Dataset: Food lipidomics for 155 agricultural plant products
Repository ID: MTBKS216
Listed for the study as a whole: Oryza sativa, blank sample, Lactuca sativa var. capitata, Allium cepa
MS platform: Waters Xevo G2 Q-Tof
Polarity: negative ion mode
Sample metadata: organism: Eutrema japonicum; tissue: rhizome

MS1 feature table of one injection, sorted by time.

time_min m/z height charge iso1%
7.37 693.438 4.0e2 - -
7.37 255.824 1.9e2 - -
7.38 669.454 4.1e2 - -
7.38 671.454 3.2e2 - -
7.38 101.929 1.8e2 - -
7.38 795.468 1.5e2 - -
7.39 322.717 2.5e2 - -
7.39 670.464 2.0e2 - -
7.39 142.882 4.0e2 - -
7.39 201.802 1.3e2 - -
7.40 221.842 2.8e2 - -
7.40 697.482 2.9e2 - -
7.40 121.043 2.0e2 - -
7.40 288.754 1.8e2 - -
7.40 187.939 1.3e2 - -
7.41 146.966 1.7e2 - -
7.41 255.821 1.6e2 - -
7.41 148.051 1.5e2 - -
7.41 159.977 2.8e2 - -
7.41 199.807 2.0e2 - -
7.42 243.954 1.7e2 - -
7.42 779.432 1.7e2 - -
7.43 197.810 5.8e2 - -
7.43 696.475 3.8e2 - -
7.43 318.720 1.9e2 - -
7.43 669.462 2.2e2 - -
7.43 137.029 1.6e2 - -
7.44 107.022 1.5e2 - -
7.44 319.230 1.4e2 - -
7.44 758.457 2.4e2 - -
7.44 106.040 2.0e2 - -
7.45 299.198 4.6e2 - -
7.45 121.043 2.4e2 - -
7.45 697.469 2.1e2 - -
7.45 124.054 2.0e2 - -
7.45 134.040 1.6e2 - -
7.45 146.964 1.5e2 - -
7.46 693.454 4.2e2 - -
7.46 142.885 3.0e2 - -
7.46 127.049 1.5e2 - -
7.47 195.810 5.2e2 - -
7.47 162.840 2.8e2 - -
7.47 257.817 1.9e2 - -
7.48 187.940 2.5e2 - -
7.49 106.042 1.8e2 - -
7.49 669.451 5.5e2 - -
7.49 144.881 4.3e2 - -
7.49 123.055 1.2e2 - -
7.50 694.459 2.3e2 - -
7.50 670.445 2.1e2 - -
7.50 300.209 1.6e2 - -
7.50 243.906 2.7e2 - -
7.50 199.802 2.7e2 - -
7.51 696.457 3.1e2 - -
7.51 134.039 1.9e2 - -
7.51 485.285 1.6e2 - -
7.51 197.810 4.4e2 - -
7.51 221.839 3.5e2 - -
7.52 146.966 2.8e2 - -
7.52 159.974 2.4e2 - -
7.52 691.444 3.5e2 - -
7.52 693.459 3.4e2 - -
7.53 180.860 4.0e2 - -
7.53 107.024 1.8e2 - -
7.53 119.947 2.5e2 - -
7.54 671.461 5.8e2 - -
7.55 697.479 3.6e2 - -
7.56 195.812 5.0e2 - -
7.56 144.876 2.1e2 - -
7.56 319.227 1.9e2 - -
7.56 159.977 1.5e2 - -
7.56 231.939 1.3e2 - -
7.56 219.844 2.6e2 - -
7.56 144.924 1.9e2 - -
7.57 160.892 1.3e2 - -
7.57 142.884 4.4e2 - -
7.58 671.474 3.6e2 - -
7.59 158.981 5.8e2 - -
7.59 146.968 2.8e2 - -
7.59 144.882 3.2e2 - -
7.59 157.932 1.8e2 - -
7.59 199.806 2.4e2 - -
7.61 197.810 4.8e2 - -
7.61 106.040 2.3e2 - -
7.61 182.840 1.3e2 - -
7.61 121.030 1.2e2 - -
7.62 696.475 3.0e2 - -
7.62 101.937 1.2e2 - -
7.62 116.027 1.5e2 - -
7.63 146.878 1.4e2 - -
7.64 485.289 2.2e2 - -
7.64 101.931 2.1e2 - -
7.64 107.024 1.3e2 - -
7.65 197.806 4.0e2 - -
7.65 187.942 2.3e2 - -
7.65 146.967 3.8e2 - -
7.65 255.824 3.4e2 - -
7.65 792.635 1.5e2 - -
7.66 243.901 2.0e2 - -
7.66 107.028 1.5e2 - -
7.67 221.846 3.8e2 - -
7.68 219.843 4.3e2 - -
7.68 693.447 3.9e2 - -
7.68 672.469 2.4e2 - -
7.68 286.753 1.8e2 - -
7.68 144.922 1.7e2 - -
7.68 201.959 1.5e2 - -
7.68 299.206 4.1e2 - -
7.68 182.835 1.3e2 - -
7.69 137.035 1.4e2 - -
7.69 142.884 3.0e2 - -
7.69 136.055 1.8e2 - -
7.69 691.441 5.1e2 - -
7.69 697.476 4.6e2 - -
7.70 669.444 5.1e2 - -
7.70 758.457 1.6e2 - -
7.70 754.427 1.3e2 - -
7.71 694.453 3.0e2 - -
7.71 692.440 3.1e2 - -
7.72 693.455 3.9e2 - -
7.72 245.894 1.6e2 - -
7.72 695.471 5.6e2 - -
7.72 219.845 5.5e2 - -
7.72 136.050 1.7e2 - -
7.73 318.718 2.0e2 - -
7.73 144.056 1.8e2 - -
7.73 733.441 1.4e2 - -
7.73 221.841 3.2e2 - -
7.73 138.022 2.8e2 - -
7.74 187.936 2.6e2 - -
7.74 691.431 2.1e2 - -
7.74 159.979 2.9e2 - -
7.74 320.710 2.7e2 - -
7.74 692.445 2.0e2 - -
7.75 123.054 1.2e2 - -
7.76 670.463 3.3e2 - -
7.76 754.434 1.2e2 - -
7.77 146.034 1.8e2 - -
7.77 121.042 2.3e2 - -
7.77 101.935 2.1e2 - -
7.77 320.716 2.3e2 - -
7.77 697.482 2.2e2 - -
7.77 106.040 1.7e2 - -
7.78 135.041 1.2e2 - -
7.79 124.053 2.0e2 - -
7.79 243.900 1.8e2 - -
7.79 672.474 1.4e2 - -
7.80 144.881 5.9e2 - -
7.80 109.040 5.8e2 - -
7.80 243.896 3.0e2 - -
7.80 157.930 1.6e2 - -
7.80 200.862 1.3e2 - -
7.80 130.046 4.0e2 - -
7.80 164.837 1.2e2 - -
7.81 697.482 5.2e2 - -
7.81 199.807 3.4e2 - -
7.81 691.435 2.8e2 - -
7.81 756.446 2.0e2 - -
7.82 219.842 3.9e2 - -
7.82 221.843 3.0e2 - -
7.82 146.966 3.1e2 - -
7.83 123.060 2.2e2 - -
7.83 696.472 4.1e2 - -
7.83 286.757 1.5e2 - -
7.83 109.043 3.8e2 - -
7.83 755.430 1.4e2 - -
7.84 162.843 3.9e2 - -
7.84 750.631 3.7e2 - -
7.84 191.858 3.1e2 - -
7.84 148.052 2.7e2 - -
7.84 101.932 2.2e2 - -
7.84 243.962 1.4e2 - -
7.85 694.449 2.1e2 - -
7.85 754.428 1.7e2 - -
7.85 139.006 1.5e2 - -
7.86 320.724 1.5e2 - -
7.86 751.627 2.3e2 - -
7.86 863.689 2.1e2 - -
7.87 123.060 2.5e2 - -
7.87 199.806 2.2e2 - -
7.87 221.839 2.2e2 - -
7.87 144.058 1.2e2 - -
7.88 243.902 5.9e2 - -
7.88 691.440 3.6e2 - -
7.88 160.841 1.7e2 - -
7.88 127.052 3.0e2 - -
7.88 671.466 4.6e2 1 29
7.89 123.056 2.2e2 - -
7.89 692.430 1.3e2 - -
7.89 156.891 1.3e2 - -
7.89 142.884 2.4e2 - -
7.90 697.484 3.7e2 - -
7.90 101.932 1.9e2 - -
7.90 223.846 1.8e2 - -
7.91 197.812 4.2e2 - -
7.91 101.936 3.8e2 - -
7.91 670.450 3.1e2 - -
7.91 320.714 2.2e2 - -
7.91 157.054 1.2e2 - -
7.92 299.202 5.8e2 - -
7.93 144.879 3.2e2 - -
7.93 693.452 3.0e2 - -
7.94 669.448 4.6e2 - -
7.95 122.035 2.6e2 - -
7.95 758.460 2.2e2 - -
7.95 137.010 1.5e2 - -
7.95 320.718 2.0e2 - -
7.95 148.052 1.2e2 - -
7.95 322.713 5.5e2 - -
7.95 106.042 1.9e2 - -
7.96 176.845 5.8e2 - -
7.96 121.040 1.6e2 - -
7.96 124.049 2.1e2 - -
7.96 134.035 2.0e2 - -
7.97 112.042 1.4e2 - -
7.98 142.882 3.5e2 - -
7.98 257.826 1.5e2 - -
7.98 150.072 1.3e2 - -
7.98 691.436 5.0e2 - -
7.99 157.930 1.5e2 - -
7.99 181.942 1.4e2 - -
7.99 106.042 1.3e2 - -
8.00 221.842 4.4e2 - -
8.00 299.199 4.4e2 - -
8.00 142.879 2.3e2 - -
8.00 124.052 1.2e2 - -
8.01 694.449 2.1e2 - -
8.01 319.228 1.7e2 - -
8.01 199.805 3.2e2 - -
8.02 219.845 2.9e2 - -
8.02 107.024 1.3e2 - -
8.02 123.058 2.2e2 - -
8.02 134.040 1.5e2 - -
8.03 691.425 2.5e2 - -
8.03 670.458 3.5e2 - -
8.04 109.042 5.5e2 - -
8.04 144.881 4.4e2 - -
8.04 322.718 3.1e2 - -
8.04 199.809 2.5e2 - -
8.04 182.840 1.3e2 - -
8.05 320.715 4.2e2 - -
8.05 691.438 3.5e2 - -
8.05 255.826 2.3e2 - -
8.06 195.812 5.6e2 - -
8.06 693.445 4.3e2 - -
8.06 106.042 2.3e2 - -
8.06 288.750 1.2e2 - -
8.07 142.881 2.9e2 - -
8.07 199.804 2.6e2 - -
8.08 197.809 5.3e2 - -
8.08 123.056 2.0e2 - -
8.08 134.038 2.0e2 - -
8.08 221.841 1.8e2 - -
8.08 157.930 1.7e2 - -
8.09 692.457 1.3e2 - -
8.09 318.719 3.0e2 - -
8.09 696.472 2.9e2 - -
8.10 669.450 4.8e2 - -
8.10 195.816 3.5e2 - -
8.10 243.899 2.6e2 - -
8.10 320.721 4.0e2 - -
8.10 694.449 2.6e2 - -
8.10 137.032 1.2e2 - -
8.11 148.053 1.6e2 - -
8.11 124.053 2.3e2 - -
8.12 697.473 2.8e2 - -
8.13 219.844 4.4e2 - -
8.13 162.839 2.2e2 - -
8.13 142.879 2.4e2 - -
8.13 136.052 1.5e2 - -
8.13 691.443 4.3e2 - -
8.13 130.039 1.4e2 - -
8.15 187.946 1.8e2 - -
8.15 189.864 1.8e2 - -
8.15 697.485 4.2e2 - -
8.16 693.452 3.3e2 - -
8.16 696.473 2.6e2 - -
8.17 101.933 1.4e2 - -
8.17 257.828 1.3e2 - -
8.17 134.038 1.4e2 - -
8.17 144.883 5.7e2 - -
8.17 146.968 4.5e2 - -
8.18 123.055 1.9e2 - -
8.18 691.434 3.3e2 - -
8.19 142.883 3.7e2 - -
8.19 670.450 2.2e2 - -
8.19 136.054 1.5e2 - -
8.20 696.479 4.5e2 - -
8.20 734.460 2.7e2 - -
8.20 219.846 4.4e2 - -
8.20 669.445 2.4e2 - -
8.20 216.882 1.4e2 - -
8.21 693.446 3.8e2 - -
8.21 107.024 1.6e2 - -
8.21 197.805 3.6e2 - -
8.21 257.823 2.6e2 - -
8.21 201.957 1.2e2 - -
8.22 187.949 1.7e2 - -
8.22 694.451 1.6e2 - -
8.22 693.456 4.1e2 - -
8.23 697.490 2.7e2 - -
8.23 106.042 1.8e2 - -
8.23 169.878 1.8e2 - -
8.23 669.452 5.7e2 - -
8.23 136.049 2.7e2 - -
8.24 144.885 3.8e2 - -
8.24 243.902 2.7e2 - -
8.24 129.938 1.3e2 - -
8.25 243.894 4.3e2 - -
8.25 159.974 2.9e2 - -
8.25 255.824 1.8e2 - -
8.25 146.968 1.8e2 - -
8.27 672.476 1.8e2 - -
8.27 691.436 3.3e2 - -
8.27 324.718 2.0e2 - -
8.27 145.049 2.1e2 - -
8.27 167.877 1.2e2 - -
8.28 219.847 4.5e2 - -
8.29 320.712 3.5e2 - -
8.29 142.880 2.1e2 - -
8.29 669.458 5.0e2 - -
8.29 101.937 2.2e2 - -
8.30 734.455 1.5e2 - -
8.30 134.036 1.4e2 - -
8.30 693.447 4.0e2 - -
8.31 223.842 1.5e2 - -
8.31 318.716 1.4e2 - -
8.32 669.450 4.2e2 - -
8.32 696.476 4.1e2 1 59
8.32 693.438 3.8e2 - -
8.32 146.877 2.3e2 - -
8.32 159.980 1.8e2 - -
8.32 320.726 1.6e2 - -
8.32 300.215 1.5e2 - -
8.32 107.027 2.7e2 - -
8.32 322.714 2.5e2 - -
8.32 162.894 1.3e2 - -
8.32 119.947 1.2e2 - -
8.32 826.553 1.6e2 - -
8.32 255.829 1.3e2 - -
8.33 125.037 1.5e2 - -
8.33 293.173 3.1e2 - -
8.33 182.838 1.3e2 - -
8.34 146.966 3.8e2 - -
8.34 187.942 1.9e2 - -
8.34 139.007 1.5e2 - -
8.34 199.805 1.9e2 - -
8.35 671.467 3.1e2 - -
8.35 119.941 2.0e2 - -
8.35 137.036 1.7e2 - -
8.36 123.055 2.0e2 - -
8.36 195.812 3.3e2 - -
8.37 121.030 1.9e2 - -
8.38 134.037 2.9e2 - -
8.38 485.288 1.8e2 - -
8.38 122.033 1.3e2 - -
8.39 669.446 5.6e2 - -
8.39 697.478 2.3e2 - -
8.39 162.837 2.3e2 - -
8.39 106.038 1.9e2 - -
8.39 200.861 1.2e2 - -
8.39 123.057 2.2e2 - -
8.39 187.940 1.2e2 - -
8.40 121.037 2.4e2 - -
8.40 159.978 1.6e2 - -
8.41 101.935 3.6e2 - -
8.41 693.445 3.2e2 - -
8.41 142.883 2.7e2 - -
8.41 204.937 1.7e2 - -
8.41 800.552 1.4e2 - -
8.42 320.715 2.9e2 - -
8.42 693.458 4.5e2 - -
8.42 257.825 3.3e2 - -
8.42 138.023 1.5e2 - -
8.43 320.720 3.3e2 - -
8.43 691.443 3.1e2 - -
8.43 125.036 1.2e2 - -
8.45 691.434 3.6e2 - -
8.45 755.443 2.7e2 - -
8.45 756.437 1.9e2 - -
8.46 669.452 4.2e2 1 31
8.46 319.233 3.4e2 - -
8.46 144.879 3.5e2 - -
8.46 157.932 1.5e2 - -
8.46 694.440 1.8e2 - -
8.47 182.854 1.4e2 - -
8.50 691.442 2.8e2 - -
8.50 669.458 4.0e2 - -
8.51 138.022 2.2e2 - -
8.51 106.042 2.1e2 - -
8.51 123.057 2.2e2 - -
8.51 692.441 1.9e2 - -
8.51 148.051 1.8e2 - -
8.52 159.972 3.9e2 - -
8.52 137.037 1.4e2 - -
8.52 124.049 2.2e2 - -
8.53 157.934 1.5e2 - -
8.53 199.808 2.5e2 - -
8.54 671.474 5.7e2 - -
8.54 670.459 1.5e2 - -
